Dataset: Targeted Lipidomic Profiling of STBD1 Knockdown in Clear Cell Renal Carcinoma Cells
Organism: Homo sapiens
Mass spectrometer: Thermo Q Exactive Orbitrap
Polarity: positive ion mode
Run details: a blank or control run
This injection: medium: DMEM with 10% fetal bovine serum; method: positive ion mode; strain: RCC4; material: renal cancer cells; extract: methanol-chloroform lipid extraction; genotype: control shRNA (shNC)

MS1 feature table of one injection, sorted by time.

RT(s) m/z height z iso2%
1044 923.8403 1.4e5 1 -
1044 563.5404 1.4e5 - -
1044 953.8515 1.2e5 1 -
1044 672.5259 2.5e4 - -
1045 579.5352 5.1e5 - -
1045 537.5242 3.4e5 1 -
1045 591.5716 2.5e5 - -
1045 875.8440 2.1e5 - -
1045 944.9017 1.1e5 1 -
1045 712.7084 8.0e4 - -
1045 596.5977 5.4e4 - -
1045 465.4533 2.4e4 - -
1045 380.3372 2.4e4 - -
1045 671.4636 2.3e4 - -
1045 432.2808 2.3e4 - -
1047 845.9166 4.3e5 1 20
1047 1019.8983 2.2e5 1 -
1047 1040.9572 1.2e5 1 -
1047 330.3367 3.4e4 - -
1047 721.4760 2.5e4 - -
1047 786.6010 2.4e4 - -
1047 312.2533 2.4e4 - -
1047 258.2429 2.2e4 - -
1049 1047.0049 3.3e5 1 -
1049 1073.0210 2.6e5 1 -
1049 1032.9895 2.4e5 1 -
1049 689.6446 2.1e5 1 -
1049 577.5195 1.5e5 - -
1049 1059.0050 1.4e5 1 -
1049 1030.9717 1.2e5 - -
1049 1019.9767 7.7e4 - -
1049 662.6172 4.2e4 - -
1049 214.2529 2.8e4 - -
1049 477.3804 2.5e4 - -
1049 213.1850 2.3e4 - -
1050 941.8516 5.4e5 - -
1050 663.6290 2.3e5 - -
1050 1020.9884 1.9e5 - -
1050 862.8591 1.9e5 1 -
1050 906.8860 1.3e5 1 -
